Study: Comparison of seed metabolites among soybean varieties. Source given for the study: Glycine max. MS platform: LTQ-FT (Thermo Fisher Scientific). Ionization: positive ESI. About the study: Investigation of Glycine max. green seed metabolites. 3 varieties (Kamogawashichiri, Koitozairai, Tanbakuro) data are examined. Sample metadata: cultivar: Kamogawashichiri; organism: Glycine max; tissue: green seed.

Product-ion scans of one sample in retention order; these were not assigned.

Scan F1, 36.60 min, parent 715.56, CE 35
516.62(2)
534.41(16)
535.52(5)
552.17(4)
573.46(14)
574.52(6)
575.56(2)
696.38(100)
697.41(34)

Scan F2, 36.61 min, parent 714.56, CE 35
516.50(3)
534.39(17)
552.01(3)
573.43(15)
574.54(5)
601.50(2)
696.39(100)
697.38(2)

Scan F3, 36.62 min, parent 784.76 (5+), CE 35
764.95(6)
765.68(1)
897.87(1)
905.71(1)
912.53(3)
919.02(4)
938.18(3)
939.21(3)
941.11(1)
943.59(7)
944.20(14)
944.90(6)
948.73(3)
949.70(3)
951.31(5)
952.40(4)
955.52(29)
956.30(100)

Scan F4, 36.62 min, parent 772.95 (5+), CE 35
747.87(3)
753.51(9)
754.18(5)
895.38(3)
904.95(5)
905.86(6)
917.02(4)
923.87(6)
927.33(2)
929.86(31)
930.70(7)
934.34(6)
935.42(4)
936.99(5)
937.90(8)
938.52(9)
941.56(100)
942.32(78)

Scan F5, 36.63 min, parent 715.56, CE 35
516.48(2)
517.53(1)
534.45(17)
535.46(5)
552.13(4)
573.49(14)
574.60(6)
696.40(100)
697.47(37)

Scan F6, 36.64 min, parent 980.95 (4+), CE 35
930.10(15)
934.14(72)
935.17(20)
948.74(20)
955.67(28)
956.74(21)
1153.48(17)
1154.57(26)
1170.95(20)
1206.19(18)
1206.99(44)
1211.79(16)
1215.85(65)
1216.60(100)
1217.69(22)
1268.98(17)
1273.84(52)
1274.55(51)

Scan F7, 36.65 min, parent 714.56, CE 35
516.54(3)
534.33(16)
552.29(2)
573.44(14)
574.48(4)
601.62(1)
696.37(100)

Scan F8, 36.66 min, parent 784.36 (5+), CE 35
759.23(2)
765.06(10)
901.54(2)
905.27(2)
918.97(4)
919.82(2)
931.27(2)
938.31(2)
939.16(2)
943.92(18)
944.77(7)
948.50(4)
949.30(2)
951.61(4)
952.46(4)
955.49(17)
956.25(100)
957.45(3)

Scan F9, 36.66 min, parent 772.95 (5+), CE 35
747.90(2)
752.99(1)
753.71(6)
904.63(2)
905.32(5)
918.10(2)
923.31(1)
924.19(3)
925.06(2)
929.81(23)
930.86(4)
934.40(2)
935.05(3)
937.19(3)
938.09(5)
939.07(2)
941.18(12)
942.02(100)

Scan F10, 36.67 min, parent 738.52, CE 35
597.46(100)
598.48(34)

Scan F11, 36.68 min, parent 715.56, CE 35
516.53(2)
517.67(1)
534.43(17)
535.47(4)
552.14(4)
573.46(18)
574.49(6)
575.56(1)
696.37(100)
697.48(36)

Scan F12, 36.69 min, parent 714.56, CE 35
516.58(2)
534.42(16)
552.08(3)
573.49(17)
574.55(5)
601.56(1)
696.42(100)

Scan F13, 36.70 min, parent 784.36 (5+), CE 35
764.42(3)
765.23(11)
905.38(3)
912.38(2)
919.05(5)
937.89(3)
938.81(3)
939.82(2)
941.17(2)
943.47(4)
944.10(25)
944.77(11)
948.24(2)
949.19(5)
951.49(6)
952.50(9)
955.87(100)
956.67(60)

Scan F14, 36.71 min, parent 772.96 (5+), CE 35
753.67(10)
904.60(2)
905.21(5)
906.02(2)
917.07(1)
924.06(4)
924.98(2)
927.41(1)
929.51(12)
930.14(15)
930.94(2)
934.32(2)
935.13(4)
936.90(2)
937.84(5)
938.74(4)
941.10(3)
941.91(100)

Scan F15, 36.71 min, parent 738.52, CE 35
595.46(1)
597.45(100)
598.58(31)

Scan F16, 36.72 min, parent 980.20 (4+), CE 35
926.79(22)
929.73(18)
933.98(41)
934.73(45)
951.29(17)
955.65(25)
956.64(27)
1153.95(25)
1183.01(16)
1206.24(22)
1207.21(19)
1215.67(54)
1216.54(100)
1217.48(15)
1225.13(20)
1259.09(15)
1274.00(48)
1274.67(42)

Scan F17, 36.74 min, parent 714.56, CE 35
516.57(3)
534.46(16)
552.14(3)
573.47(15)
574.51(6)
601.62(2)
696.38(100)

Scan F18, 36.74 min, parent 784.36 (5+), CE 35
759.29(2)
764.86(4)
765.61(3)
909.51(2)
919.10(4)
924.05(2)
936.99(2)
938.10(3)
938.99(3)
943.60(7)
944.23(15)
944.95(2)
948.89(4)
951.41(4)
952.31(4)
952.97(3)
955.42(9)
956.20(100)

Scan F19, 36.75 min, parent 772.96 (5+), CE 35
753.69(12)
755.29(1)
902.32(1)
904.94(5)
905.71(3)
913.55(1)
916.99(3)
923.88(3)
927.02(2)
928.04(2)
929.86(32)
934.43(6)
935.15(3)
937.20(4)
937.98(9)
938.94(3)
941.31(42)
942.07(100)

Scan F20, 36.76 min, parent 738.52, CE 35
595.59(1)
597.49(100)
598.53(35)

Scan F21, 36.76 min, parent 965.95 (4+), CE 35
919.87(86)
920.91(18)
922.56(27)
941.68(45)
942.45(13)
951.17(24)
1153.87(14)
1154.90(14)
1183.31(21)
1201.98(25)
1206.72(17)
1211.07(13)
1216.16(100)
1217.14(36)
1234.14(13)
1249.50(28)
1254.85(57)
1255.88(28)

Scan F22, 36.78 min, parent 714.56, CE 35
516.52(3)
534.39(17)
552.10(2)
573.47(17)
574.47(6)
601.55(2)
696.37(100)

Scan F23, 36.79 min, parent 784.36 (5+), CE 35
759.08(2)
764.97(12)
765.95(3)
905.32(3)
912.19(2)
919.15(5)
919.91(2)
931.29(2)
938.40(6)
943.52(9)
944.29(24)
945.18(4)
948.83(6)
949.44(3)
952.01(10)
952.87(6)
955.85(100)
956.63(63)

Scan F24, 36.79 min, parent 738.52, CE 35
595.60(2)
597.50(100)
598.48(32)

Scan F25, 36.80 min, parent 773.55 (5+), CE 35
748.17(3)
753.56(11)
754.30(6)
904.83(5)
905.73(5)
923.91(7)
924.79(3)
926.93(3)
929.53(16)
930.24(19)
934.42(5)
935.53(3)
937.20(7)
937.96(7)
938.64(3)
941.56(100)
942.27(70)
943.11(6)

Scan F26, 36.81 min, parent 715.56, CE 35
516.56(2)
534.43(17)
535.40(6)
552.23(5)
573.50(19)
574.49(7)
575.64(1)
696.43(100)
697.42(34)

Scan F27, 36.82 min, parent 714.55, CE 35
516.57(2)
534.45(19)
552.13(3)
573.52(16)
574.49(6)
600.67(2)
696.41(100)
697.38(2)

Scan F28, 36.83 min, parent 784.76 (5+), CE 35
755.30(2)
759.44(3)
764.58(6)
765.29(10)
912.70(4)
919.26(6)
931.24(5)
934.66(2)
937.31(3)
938.20(5)
944.01(23)
944.94(4)
948.71(7)
951.26(3)
952.12(7)
952.85(4)
955.53(41)
956.19(100)

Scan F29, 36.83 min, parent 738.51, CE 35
597.45(100)
598.48(31)

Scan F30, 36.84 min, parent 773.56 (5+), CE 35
753.68(7)
754.67(1)
904.85(3)
905.49(3)
909.41(1)
917.08(3)
924.09(5)
929.23(2)
929.99(24)
934.49(4)
935.21(2)
936.81(3)
937.90(4)
938.69(3)
939.40(1)
941.11(5)
941.93(100)
943.46(1)

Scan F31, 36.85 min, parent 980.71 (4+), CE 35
929.58(20)
933.92(38)
934.56(53)
949.03(19)
950.97(19)
955.44(24)
956.13(44)
957.16(20)
1206.40(20)
1207.19(17)
1211.81(14)
1215.72(33)
1216.55(100)
1217.65(18)
1258.53(16)
1264.76(16)
1273.85(44)
1274.54(40)

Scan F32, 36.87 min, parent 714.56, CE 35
516.50(2)
533.91(1)
534.55(14)
552.22(2)
573.46(18)
574.60(6)
600.57(1)
601.53(1)
696.42(100)

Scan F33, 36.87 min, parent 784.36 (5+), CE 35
759.36(2)
764.64(2)
765.27(7)
766.37(2)
909.24(2)
919.03(3)
919.69(2)
938.31(3)
939.13(2)
944.04(19)
944.94(4)
948.41(2)
949.21(4)
951.53(5)
952.47(5)
953.28(3)
955.46(10)
956.23(100)

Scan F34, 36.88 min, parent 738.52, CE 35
595.55(1)
597.48(100)
598.59(35)

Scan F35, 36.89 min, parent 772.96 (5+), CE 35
747.97(5)
753.24(3)
753.93(9)
895.86(3)
904.43(3)
905.25(10)
906.12(3)
924.41(7)
926.33(3)
929.41(15)
930.18(19)
930.93(3)
934.47(6)
936.91(3)
937.63(4)
941.47(100)
942.24(64)
943.22(3)

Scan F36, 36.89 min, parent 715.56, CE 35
516.57(1)
534.45(15)
535.45(5)
552.16(4)
573.46(17)
574.50(6)
575.48(2)
696.40(100)
697.40(29)

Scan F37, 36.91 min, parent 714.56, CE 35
516.55(2)
534.48(16)
552.14(2)
573.48(21)
574.53(7)
600.61(1)
601.50(2)
696.37(100)

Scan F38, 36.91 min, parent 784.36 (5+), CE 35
764.78(5)
765.55(3)
770.00(2)
909.47(2)
912.29(2)
918.90(3)
919.85(3)
938.02(2)
939.34(2)
943.44(5)
944.12(15)
945.00(5)
949.65(2)
951.47(4)
952.12(2)
952.80(8)
955.32(2)
956.12(100)

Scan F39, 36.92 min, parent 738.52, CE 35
595.51(1)
597.47(100)
598.49(36)

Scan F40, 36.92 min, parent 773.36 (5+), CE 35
753.35(4)
754.09(4)
895.13(1)
901.51(3)
905.09(6)
916.82(2)
918.79(1)
923.95(4)
927.27(2)
929.79(17)
930.61(2)
934.65(3)
935.37(3)
937.26(2)
938.18(4)
939.06(1)
941.12(3)
941.85(100)

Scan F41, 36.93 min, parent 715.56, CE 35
516.49(2)
534.39(17)
535.47(6)
552.12(5)
553.22(1)
573.49(19)
574.48(5)
575.45(2)
696.42(100)
697.44(35)

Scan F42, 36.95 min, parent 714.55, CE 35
516.46(3)
534.42(15)
551.98(3)
573.52(18)
574.57(6)
600.51(1)
601.42(2)
696.39(100)

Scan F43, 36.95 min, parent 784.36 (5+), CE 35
765.19(9)
905.09(3)
909.59(2)
911.96(2)
919.03(3)
927.27(2)
930.72(2)
931.64(2)
937.30(2)
938.35(4)
944.03(20)
944.94(3)
948.39(3)
949.34(3)
951.35(4)
952.87(4)
955.40(9)
956.17(100)

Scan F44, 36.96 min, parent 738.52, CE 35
595.37(1)
597.51(100)
598.56(33)

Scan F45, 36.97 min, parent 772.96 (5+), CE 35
747.97(2)
753.58(8)
754.29(2)
755.52(1)
895.26(2)
904.74(4)
905.36(2)
905.96(2)
917.37(2)
924.07(4)
929.30(4)
930.04(22)
934.65(4)
937.62(8)
938.52(5)
941.19(16)
941.95(100)
943.13(3)

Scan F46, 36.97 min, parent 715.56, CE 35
516.57(2)
534.47(16)
535.46(4)
552.03(5)
573.49(19)
574.55(7)
575.54(2)
696.39(100)
697.51(30)

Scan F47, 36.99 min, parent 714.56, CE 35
516.50(2)
534.35(15)
552.33(2)
573.47(21)
574.56(8)
600.57(1)
601.48(1)
696.40(100)
697.42(2)

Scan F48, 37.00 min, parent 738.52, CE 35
595.65(1)
597.48(100)
598.47(33)

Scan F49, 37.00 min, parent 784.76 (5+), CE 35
765.09(11)
905.49(1)
909.56(2)
912.66(2)
919.25(4)
920.25(1)
930.97(1)
937.24(3)
938.04(4)
939.14(1)
943.81(16)
944.50(9)
949.02(3)
951.75(4)
952.69(5)
955.46(10)
956.22(100)
957.62(2)

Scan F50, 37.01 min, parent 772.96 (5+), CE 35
747.59(2)
748.47(3)
753.64(8)
895.00(2)
904.90(4)
905.95(3)
920.52(2)
923.13(2)
924.27(3)
926.77(2)
929.60(15)
930.45(9)
934.25(4)
935.00(3)
937.64(8)
938.52(3)
941.69(100)
942.71(16)

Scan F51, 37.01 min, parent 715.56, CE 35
516.44(2)
534.44(16)
535.58(4)
552.05(4)
573.48(19)
574.53(8)
575.59(2)
696.36(100)
697.51(33)

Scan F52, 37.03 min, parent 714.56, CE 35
516.60(4)
534.49(17)
551.98(2)
573.53(20)
574.63(7)
600.71(2)
601.64(1)
696.38(100)

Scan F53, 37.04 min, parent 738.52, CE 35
595.56(1)
597.51(100)
598.49(35)

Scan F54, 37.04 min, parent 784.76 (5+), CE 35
742.31(3)
765.04(14)
770.25(3)
905.48(3)
909.27(4)
919.13(9)
933.29(3)
938.05(8)
940.89(3)
943.87(32)
944.64(14)
945.32(3)
948.37(5)
949.14(10)
951.38(7)
952.66(14)
955.76(90)
956.47(100)

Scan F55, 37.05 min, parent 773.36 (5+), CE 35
748.10(2)
753.64(10)
754.89(2)
755.63(2)
898.34(2)
905.00(6)
905.79(4)
916.82(2)
923.98(4)
925.02(2)
929.32(9)
929.95(21)
930.67(6)
934.86(5)
937.09(4)
938.16(9)
941.34(37)
942.07(100)

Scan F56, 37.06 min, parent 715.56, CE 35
516.50(2)
534.40(16)
535.41(5)
552.16(4)
573.49(19)
574.53(8)
575.53(2)
696.40(100)
697.43(32)

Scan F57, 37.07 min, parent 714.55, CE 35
516.57(2)
534.43(17)
552.10(2)
573.50(22)
574.56(7)
600.62(1)
601.60(2)
696.37(100)

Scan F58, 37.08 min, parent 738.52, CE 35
595.40(2)
597.48(100)
598.50(31)

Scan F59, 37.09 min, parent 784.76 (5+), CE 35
742.15(2)
759.36(3)
764.84(9)
765.60(5)
912.05(3)
918.82(3)
919.43(4)
930.93(3)
937.89(2)
938.67(2)
943.93(21)
944.74(8)
948.65(4)
949.32(2)
951.43(3)
952.38(6)
955.93(100)
956.74(34)

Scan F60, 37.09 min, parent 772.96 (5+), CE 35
730.91(3)
748.08(2)
753.66(11)
894.95(2)
895.72(2)
904.79(7)
905.61(4)
912.48(2)
923.71(3)
924.53(2)
929.83(30)
930.77(3)
934.96(6)
937.33(6)
938.14(5)
938.96(5)
941.62(100)
942.39(51)

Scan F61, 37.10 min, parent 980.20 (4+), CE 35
929.62(36)
933.76(41)
934.49(94)
949.02(25)
951.12(26)
955.63(30)
956.27(56)
957.44(43)
962.03(24)
1153.95(25)
1154.87(38)
1207.12(76)
1215.98(92)
1216.86(100)
1225.07(24)
1268.31(25)
1273.94(80)
1274.82(51)

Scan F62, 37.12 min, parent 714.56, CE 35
516.59(2)
534.47(19)
552.16(2)
573.51(24)
574.61(7)
600.60(1)
601.49(2)
696.35(100)
697.36(1)

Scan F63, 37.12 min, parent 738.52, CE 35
595.65(1)
597.47(100)
598.46(34)

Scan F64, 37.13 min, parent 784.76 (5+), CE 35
759.31(2)
765.02(6)
765.64(4)
905.28(2)
919.43(4)
931.11(2)
937.85(2)
938.48(3)
939.45(1)
943.84(13)
944.48(10)
948.45(2)
949.35(3)
951.37(3)
952.12(4)
952.79(4)
955.44(6)
956.16(100)

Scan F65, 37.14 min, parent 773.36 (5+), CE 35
730.75(1)
753.89(8)
895.39(1)
905.08(4)
905.79(2)
912.69(1)
916.84(2)
923.49(2)
924.29(2)
925.23(1)
926.79(1)
929.58(12)
930.29(9)
934.70(4)
937.02(2)
937.92(4)
938.68(2)
941.93(100)

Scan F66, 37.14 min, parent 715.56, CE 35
516.68(2)
534.41(17)
535.53(5)
552.14(6)
573.45(22)
574.55(8)
575.60(3)
696.41(100)
697.42(33)

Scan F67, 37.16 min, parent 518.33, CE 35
184.09(100)
185.14(4)
500.39(45)
501.45(12)

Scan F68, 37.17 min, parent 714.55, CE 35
516.51(2)
534.54(18)
551.74(1)
552.38(2)
573.46(24)
574.58(9)
600.63(2)
601.58(2)
696.37(100)
697.37(2)

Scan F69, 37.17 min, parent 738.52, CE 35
597.45(100)
598.55(36)

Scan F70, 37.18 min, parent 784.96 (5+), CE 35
765.02(6)
905.74(2)
919.15(3)
919.83(2)
930.94(2)
932.07(1)
938.29(4)
939.63(2)
944.01(19)
944.91(3)
948.12(1)
949.09(3)
951.07(2)
951.70(4)
952.49(6)
953.48(2)
955.42(13)
956.23(100)

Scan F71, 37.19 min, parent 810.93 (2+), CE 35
666.12(18)
680.09(57)
681.08(14)
722.56(18)
723.57(4)
727.72(6)
736.65(100)
737.63(21)
788.20(18)
793.17(6)
994.55(7)
1065.53(9)
1066.62(4)
1164.51(15)
1165.65(11)
1166.73(4)
1221.68(10)
1222.62(7)

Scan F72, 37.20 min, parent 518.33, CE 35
184.09(100)
185.19(4)
500.34(48)
501.40(11)

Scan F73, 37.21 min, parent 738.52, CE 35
597.51(100)
598.53(34)

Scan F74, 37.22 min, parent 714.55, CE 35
516.61(3)
534.46(16)
552.30(2)
573.50(25)
574.55(8)
600.68(2)
601.56(2)
696.39(100)
697.34(1)
